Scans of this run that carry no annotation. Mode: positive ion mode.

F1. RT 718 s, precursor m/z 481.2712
        Mass    Intensity
-------------------------
      90.976         45.3
     107.969         46.5
     149.022         46.5
     158.962         45.3
     199.090         52.3
     213.010         51.2
     217.081         59.3
     239.150         50.0
     243.947         44.2
     254.288         41.9
     261.122         61.6
     278.098         45.3
     282.071         48.9
     311.924         45.3
     343.268         45.3
     349.103         52.3
     413.118         54.7
     413.264         48.9
     441.300        100.0
     442.300         87.2
     478.737         62.8
     479.239         46.5

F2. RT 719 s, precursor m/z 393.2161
        Mass    Intensity
-------------------------
      48.033         58.9
     120.990         60.2
     150.071         61.5
     158.955         46.2
     191.028         47.4
     226.957        100.0
     257.041         50.0
     327.130         48.7
     362.185         64.1
     367.102         50.0
     390.260         78.2
     391.201         41.0
     391.327         35.9

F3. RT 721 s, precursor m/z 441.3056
        Mass    Intensity
-------------------------
     122.096         25.6
     151.143         28.4
     166.121         29.0
     169.159         22.7
     226.950         22.7
     259.177         27.3
     265.965         22.7
     270.996         26.7
     315.103         21.6
     315.156         39.2
     316.158         20.5
     371.162         59.6
     372.164         28.4
     385.260         25.6
     396.048         22.7
     398.980         23.3
     407.246         23.3
     410.401         21.0
     438.239        100.0
     438.505         25.0
     439.155         61.9
     439.235         26.7

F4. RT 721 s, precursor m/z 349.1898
        Mass    Intensity
-------------------------
     199.115         42.0
     221.143         32.8
     231.855         44.5
     242.281         33.6
     280.992         31.1
     282.255         43.7
     309.210         33.6
     346.243         31.9
     347.142         26.9
     347.171        100.0
     347.216         28.6
     347.252         57.1

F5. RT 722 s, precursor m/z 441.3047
        Mass    Intensity
-------------------------
     185.139         30.9
     189.015         25.9
     226.948         29.0
     243.940         78.4
     275.116         30.3
     300.959         29.6
     308.969         25.9
     310.916         26.5
     315.153         35.2
     338.130         25.3
     371.162         53.1
     371.250         27.2
     372.173         53.7
     391.027         25.3
     393.206         29.6
     406.215         31.5
     409.277         28.4
     438.240        100.0
     438.749         33.9
     439.172         27.8
     439.241         46.3
     439.281         37.6

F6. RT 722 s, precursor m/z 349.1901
        Mass    Intensity
-------------------------
     161.137         51.7
     198.218         58.6
     218.173         44.8
     240.269         41.4
     254.150         50.6
     261.177         42.5
     280.995         58.6
     289.244         52.9
     307.187         50.6
     309.196         43.7
     310.671         55.2
     311.113         46.0
     347.130         47.1
     347.246        100.0
     347.365         50.6

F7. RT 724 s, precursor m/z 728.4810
        Mass    Intensity
-------------------------
     122.093         12.7
     124.076         11.8
     150.124         25.3
     191.931         16.3
     208.941         11.8
     226.953         52.4
     268.124         14.4
     311.924         13.2
     313.081         16.3
     315.106         11.8
     315.166         14.4
     341.195         12.7
     351.166         12.4
     386.980         13.8
     560.924         14.6
     564.374         12.4
     641.403         13.0
     665.370         12.7
     685.433         81.7
     685.512         15.8
     686.447        100.0
     724.406         12.1

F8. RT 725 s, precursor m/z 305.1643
        Mass    Intensity
-------------------------
     236.989         65.7
     261.112         58.5
     265.164         75.7
     286.180         52.9
     302.127         52.9
     303.101        100.0
     303.161         70.0

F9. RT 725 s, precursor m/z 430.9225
        Mass    Intensity
-------------------------
      90.979          5.9
      91.979          5.9
     150.129          8.1
     158.963         20.9
     172.120          6.6
     194.812          7.6
     203.086          6.9
     210.076          6.6
     226.952        100.0
     227.950         17.0
     311.299         11.4
     311.334          6.1
     320.862          8.4
     335.125          6.2
     363.087          7.5
     375.206          6.2
     427.281          5.9
     428.256         11.4
     428.297          6.9
     428.359          5.9
     429.251         11.1
     429.318         12.5

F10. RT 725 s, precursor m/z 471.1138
        Mass    Intensity
-------------------------
     116.054         38.2
     117.050         32.4
     129.988         52.9
     158.962         35.3
     172.114         93.4
     172.140         41.9
     173.123         43.4
     174.115         36.0
     204.080         30.9
     216.923         35.3
     265.963         79.4
     270.977         37.5
     287.029         34.6
     302.054         45.6
     435.190         32.4
     455.238         33.1
     467.793         31.6
     468.519         47.8
     468.797         33.8
     469.295        100.0
     469.325         80.1
     469.380         70.6

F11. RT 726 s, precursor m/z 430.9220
        Mass    Intensity
-------------------------
      90.974          4.9
     108.104          2.8
     129.983          2.8
     130.156          2.6
     156.991          3.6
     158.965         18.2
     184.893          3.6
     209.042          2.9
     226.952        100.0
     227.958          8.1
     228.953          4.4
     244.078          2.9
     281.947          2.8
     294.938          5.4
     311.300          3.0
     312.304          2.8
     362.924          5.3
     415.266          3.0
     428.340          2.7
     429.180          2.7
     429.270          4.4
     429.317          8.6

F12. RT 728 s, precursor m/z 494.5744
        Mass    Intensity
-------------------------
     158.961         18.2
     171.069         10.4
     172.125         13.5
     226.951        100.0
     242.279         14.0
     254.285         12.0
     270.311         24.4
     270.976         10.4
     283.181         11.5
     289.915         11.1
     357.143         24.8
     362.927         26.6
     395.183         10.4
     417.246         10.4
     423.300         12.4
     437.228         12.9
     455.311         30.8
     456.308         14.6
     468.835         11.7
     491.307         19.1
     492.317         22.4
     493.027         11.5

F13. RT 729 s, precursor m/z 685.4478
        Mass    Intensity
-------------------------
     129.983          5.7
     137.109          5.0
     159.967          5.1
     164.145          5.4
     214.119          4.8
     226.949         11.3
     243.118          4.8
     309.991          5.5
     311.285          5.1
     331.224          5.3
     343.136          5.1
     465.245          4.9
     533.086          5.7
     605.915          5.6
     613.930          6.8
     616.344          5.3
     650.431          5.3
     682.669          6.7
     682.741          5.6
     683.434        100.0
     683.712          5.1
     685.438         39.2

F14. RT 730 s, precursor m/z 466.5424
        Mass    Intensity
-------------------------
     129.985         30.8
     149.019         28.6
     157.141         33.8
     158.964         38.3
     171.979         30.1
     199.096         31.6
     222.112         29.3
     226.949         52.6
     265.799         30.8
     265.964         77.4
     272.278         33.1
     294.087         30.1
     298.341         34.6
     354.145         31.6
     362.928         35.3
     401.233         38.3
     401.929         30.8
     420.284         33.1
     425.120         29.3
     463.285         39.8
     463.776        100.0
     464.774         49.6

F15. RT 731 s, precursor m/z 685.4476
        Mass    Intensity
-------------------------
     135.006          9.1
     136.114          8.5
     139.078          9.5
     209.039          8.5
     226.954         21.5
     227.023          9.6
     265.141          8.7
     320.864          9.0
     327.906          9.0
     329.297          8.5
     343.228          8.2
     347.199          8.7
     362.929         16.8
     379.919          8.8
     444.291          8.7
     447.903         11.3
     621.415          8.5
     681.578          8.3
     682.425         10.6
     682.648          8.3
     683.436        100.0
     683.629         15.8

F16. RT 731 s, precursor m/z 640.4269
        Mass    Intensity
-------------------------
     136.111         89.4
     158.962         32.6
     283.084         36.2
     283.263         85.1
     284.263         34.7
     285.281         33.3
     294.941         34.7
     311.294        100.0
     312.298         34.0
     362.927         39.0
     398.218         33.3
     478.202         38.3
     487.125         32.6
     507.129         56.0
     515.878         34.7
     567.898         33.3
     569.305         36.2
     612.329         34.0
     634.872         32.6
     637.306         34.0
     638.362         52.5
     638.606         67.4

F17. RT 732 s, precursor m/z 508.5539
        Mass    Intensity
-------------------------
     135.006         31.3
     200.212         31.8
     243.944         27.9
     256.264         94.8
     258.274         27.0
     268.933         25.6
     284.293         51.6
     285.301         32.7
     371.168         31.3
     438.231         35.5
     439.150         27.9
     441.297        100.0
     465.820         30.8
     469.322         29.4
     471.100         36.9
     476.320         26.1
     499.874         26.1
     505.356         32.7
     505.523         28.9
     505.805         27.9
     506.236         27.0
     506.543         40.3

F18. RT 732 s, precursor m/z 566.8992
        Mass    Intensity
-------------------------
     142.946         12.3
     146.116         11.5
     158.964         42.4
     179.961         10.3
     226.952        100.0
     227.125         10.7
     266.985         12.5
     282.316         22.6
     294.941         23.2
     362.928         81.6
     364.927         11.9
     430.915         56.2
     464.521         15.4
     465.245         11.1
     502.274         12.1
     510.561         10.1
     522.568         15.4
     530.529         16.4
     532.374          9.7
     564.608         22.0
     565.323         13.1
     565.382         14.6

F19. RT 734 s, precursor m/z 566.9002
        Mass    Intensity
-------------------------
     136.112         11.4
     158.965         26.9
     159.967         13.7
     226.950        100.0
     240.269         15.2
     254.293         12.6
     255.277         11.0
     264.276         12.8
     268.299         12.6
     282.313         24.9
     294.938         37.5
     362.925         60.1
     363.930         17.0
     430.915         73.5
     478.538         12.1
     511.553         13.0
     520.584         20.6
     522.561         24.9
     524.615         12.6
     530.529         26.2
     564.611         17.9
     565.340         13.5

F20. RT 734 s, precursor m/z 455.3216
        Mass    Intensity
-------------------------
     157.141         34.6
     159.120         40.4
     184.890         41.4
     191.072         34.6
     191.108         35.6
     216.919         36.6
     254.150         47.1
     256.264         45.2
     261.128         37.5
     270.321         35.6
     273.162         40.4
     289.102         39.4
     300.969         45.2
     345.221         36.6
     371.170         46.2
     391.070         33.7
     414.280         34.6
     452.513         23.1
     452.821         52.9
     453.219         30.8
     453.295         82.7
     453.523        100.0

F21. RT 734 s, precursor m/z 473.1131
        Mass    Intensity
-------------------------
     116.052         15.2
     117.007          9.9
     117.057          9.6
     128.150          9.2
     136.007          8.6
     172.115         31.2
     174.130          9.0
     213.191          9.7
     265.966         15.6
     266.971         10.7
     267.967          9.4
     270.978         22.8
     286.034          9.9
     293.160          9.7
     309.105          8.8
     310.692         10.7
     316.191         10.1
     337.132         13.1
     401.955          9.2
     470.372         13.8
     471.103        100.0
     471.272         14.8

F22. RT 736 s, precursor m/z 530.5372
        Mass    Intensity
-------------------------
     158.963         22.2
     190.970         12.8
     226.950        100.0
     243.947         23.2
     270.730         13.1
     282.050         13.1
     336.927         21.1
     392.882         12.3
     395.727         11.8
     396.923         11.8
     455.315         14.1
     459.295         13.1
     487.238         12.3
     496.324         13.6
     497.335         11.8
     508.527         12.1
     526.295         16.1
     527.281         18.4
     527.988         12.6
     528.304         11.6
     528.548         49.9
     528.630         11.6

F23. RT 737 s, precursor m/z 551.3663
        Mass    Intensity
-------------------------
     218.102         10.1
     226.954         11.0
     242.277         10.1
     254.283         17.7
     255.293         10.8
     256.266         14.6
     265.963         10.8
     282.315         19.4
     298.338         13.1
     430.358          9.7
     454.253         10.6
     459.297         11.8
     464.507         13.3
     481.257         15.2
     492.552         14.1
     508.545        100.0
     509.542         49.4
     518.842         11.4
     548.575         13.3
     549.455          9.9
     549.488         10.1
     549.814         10.1

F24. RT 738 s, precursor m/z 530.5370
        Mass    Intensity
-------------------------
     158.964         27.2
     177.115         20.1
     226.951        100.0
     235.084         16.0
     243.941         14.3
     256.289         16.3
     256.965         15.0
     261.147         14.3
     262.152         14.3
     268.961         15.3
     311.927         16.3
     326.874         14.3
     353.171         17.0
     362.924         25.5
     381.313         18.4
     430.930         19.4
     455.314         25.2
     455.356         15.3
     469.990         16.0
     527.307         18.0
     528.552         93.2
     528.839         15.0

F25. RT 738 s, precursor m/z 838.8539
        Mass    Intensity
-------------------------
     141.160          9.0
     158.964         20.9
     201.077          9.6
     226.952        100.0
     265.961         11.3
     292.962          8.5
     300.979         11.1
     362.929         17.9
     401.938         11.8
     430.914         32.5
     437.176          8.2
     498.904         20.7
     515.922         10.3
     518.837          9.4
     566.887         34.6
     567.906         10.4
     634.869         29.9
     690.968          9.9
     702.869         29.7
     703.352         11.1
     770.848         14.3
     836.796         14.1

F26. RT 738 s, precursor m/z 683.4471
        Mass    Intensity
-------------------------
     122.098         52.8
     136.100         50.6
     150.134         59.4
     173.170         62.7
     226.950         56.1
     253.189         55.0
     291.200         91.2
     297.275         51.7
     311.225         49.5
     311.280         50.6
     312.306         48.4
     326.079         52.8
     338.375         57.2
     344.139         51.7
     388.845         52.8
     430.915         52.8
     456.329         62.7
     515.900         56.1
     541.869         57.2
     680.572         48.4
     681.455         70.3
     681.573        100.0

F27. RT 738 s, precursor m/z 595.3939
        Mass    Intensity
-------------------------
     175.032         36.4
     226.952         95.5
     256.270         54.5
     256.961         67.4
     282.315        100.0
     283.316         34.1
     284.301         33.3
     310.313         34.8
     332.177         32.6
     362.923         65.1
     394.232         34.1
     436.485         34.8
     463.991         33.3
     492.552         61.4
     493.538         59.8
     510.553         40.1
     520.593         43.2
     525.289         64.4
     530.336         34.8
     530.523         34.1
     538.603         37.1
     592.613         34.1

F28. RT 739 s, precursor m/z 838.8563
        Mass    Intensity
-------------------------
      90.978         13.2
     136.116         10.3
     158.962         22.3
     226.952        100.0
     227.952         11.6
     230.938         10.9
     362.927         12.2
     430.913         43.3
     431.938          9.2
     483.438          9.5
     497.154         11.3
     498.898         16.4
     566.887         56.7
     632.864          9.9
     634.880         35.5
     702.865         31.9
     704.869         11.1
     770.841          9.4
     770.979          9.7
     771.500         15.1
     782.698         11.8
     836.582         11.6

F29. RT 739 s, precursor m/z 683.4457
        Mass    Intensity
-------------------------
     158.967         44.7
     203.179         30.7
     226.952        100.0
     228.146         34.7
     231.062         31.3
     268.310         30.0
     282.315         29.3
     284.301         28.7
     291.846         30.0
     296.262         37.4
     311.292         28.7
     348.178         32.0
     379.920         79.4
     420.876         30.0
     447.907         67.4
     465.221         29.3
     495.571         29.3
     508.362         30.0
     559.511         30.7
     681.379         35.4
     681.422         32.7
     681.473         30.0

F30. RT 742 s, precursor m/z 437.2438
        Mass    Intensity
-------------------------
     166.016         46.7
     226.963         51.1
     227.197         42.2
     229.093         50.0
     253.873         40.0
     300.955         44.4
     301.981         47.8
     371.163        100.0
     379.919         46.7
     393.304         42.2
     415.053         44.4
     431.709         44.4
     434.222         54.4
     435.230         45.6
     435.276         55.6
     435.347         40.0

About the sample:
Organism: Cyanobacteria
Instrument: maXis
Preparation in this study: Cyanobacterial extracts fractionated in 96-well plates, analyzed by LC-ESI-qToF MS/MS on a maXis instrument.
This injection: method: LC-ESI-qToF MS/MS, maXis
Project: Cyanobacteria
Repository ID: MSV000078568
